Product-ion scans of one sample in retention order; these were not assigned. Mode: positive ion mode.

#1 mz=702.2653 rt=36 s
362.0977:100 163.0607:34 365.1050:17 353.0903:15 325.1143:14 145.0498:14 272.0659:9 127.0380:6 281.0706:5 363.0997:4

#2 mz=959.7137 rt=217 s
286.1746:100 211.1427:23 183.1496:22 287.1789:17 189.1220:7 858.9000:6 858.3880:6 212.1483:5 184.1571:5

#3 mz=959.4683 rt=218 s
286.1761:100 287.1795:23 183.1489:21 211.1426:17 189.1244:8 858.3981:7 385.2439:6 858.9159:5 212.1458:5 288.1794:4 386.2444:4

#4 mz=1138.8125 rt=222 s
286.1768:100 1138.8147:29 211.1482:25 233.1642:17 183.1489:16 310.2158:13 1010.2288:12 204.0863:12 1067.2455:9 212.1425:8 1074.5416:8 287.1794:8 926.6942:7 1010.7344:7 1009.9562:7 1009.7168:7 1042.4940:7 294.1788:7 988.9924:7 1007.4816:6 1068.2605:6 167.0754:6 126.0513:6 189.1226:6 244.1254:6 1009.4913:6 1067.7498:6 774.4235:6

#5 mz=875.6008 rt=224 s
286.1755:100 157.1336:41 211.1436:32 183.1491:24 184.1519:16 287.1813:13 129.1016:12 244.0939:11 185.1315:11 522.2969:10 189.1245:9 687.2971:9 428.2097:9 158.1384:9 784.0370:8 673.3058:7 86.0986:6 680.8126:6 727.4193:6 429.2166:5 512.7731:5 714.3943:5 226.0897:5 227.0679:5 283.1473:5 385.2463:5 700.8660:5 240.1338:5

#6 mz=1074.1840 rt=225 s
286.1771:100 211.1456:24 287.1784:17 979.1159:12 183.1480:11 204.0873:10 751.3226:8 939.7736:7 284.1585:6 845.7316:6 686.4371:6 244.0917:6 979.7947:6 189.1179:5 1074.1746:5 132.9891:5 979.4854:5 315.1349:5 1069.8164:5 775.8248:5 184.1514:4 978.7723:4 197.1269:4 945.7982:4

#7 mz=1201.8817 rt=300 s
226.1184:100 211.1428:52 183.1483:51 436.2567:50 268.1645:35 453.2453:33 473.2383:25 410.2372:24 198.1230:22 323.1728:21 1143.6449:21 354.1782:20 136.0765:20 340.1699:20 480.3189:20 1144.6459:19 624.3701:18 1059.6179:18 217.1322:17 470.2457:16 282.1799:16 598.3031:15 227.1190:15 889.5392:15 212.1488:14 367.2334:14 318.1443:14 578.2886:14

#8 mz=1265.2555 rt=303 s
226.1198:100 183.1482:83 211.1462:45 436.2524:43 367.2357:35 212.1497:32 340.1601:31 136.0766:28 410.2401:28 309.1631:26 323.1775:26 480.3143:24 268.1668:22 245.1291:22 889.5558:22 460.2119:21 598.3032:21 339.2052:18 624.3728:18 677.4124:17 408.2610:17 905.4852:16 488.2813:16 596.3687:16 184.1532:15 318.1459:15 197.1267:15 233.1253:15

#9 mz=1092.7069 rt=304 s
226.1192:100 183.1489:64 211.1438:43 436.2532:34 354.1802:31 136.0767:26 453.2435:23 227.1192:22 198.1245:20 115.0885:20 184.1511:18 323.1688:17 862.4810:16 410.2397:16 217.1329:16 120.0812:16 245.1305:15 1059.6112:15 473.2389:15 344.1960:14 511.2869:14 578.2980:14 268.1671:13 533.3107:13 327.1665:13 339.1985:13 169.1322:13 169.0947:13

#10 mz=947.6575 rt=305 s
226.1188:100 183.1478:55 211.1467:40 198.1238:38 226.1532:34 136.0765:33 436.2551:29 339.2046:29 227.1123:25 169.1317:23 453.2461:22 120.0851:20 129.1022:20 408.2561:19 598.3016:18 551.3147:17 677.3982:17 101.0729:16 615.3464:16 327.1617:15 110.0732:15 340.1861:15 409.2610:14 890.5578:14 847.4796:14 252.1096:14 282.1819:14 425.2415:14

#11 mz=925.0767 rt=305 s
226.1178:100 183.1496:58 211.1427:35 323.1691:25 340.1624:23 354.1782:22 198.1239:20 261.1225:18 410.2413:18 226.1521:17 169.1305:16 115.0881:16 327.1653:16 233.1274:16 120.0797:15 453.2508:15 716.3603:14 245.1272:14 217.1336:14 624.3669:14 227.1037:14 566.3199:13 129.1021:13 511.2867:13 268.1653:13 480.3119:11 436.2519:11 282.1827:11

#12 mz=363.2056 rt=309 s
237.1013:100 219.0905:39 183.0698:21 238.1040:11 255.1106:11 201.0818:8

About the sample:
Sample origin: Homo sapiens
MS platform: maXis
Extract: methanol-water (4:1)
Clinical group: healthy
Method: positive ESI, C18 RP-UPLC, maXis Impact, 10 uL injection
Material: breast milk
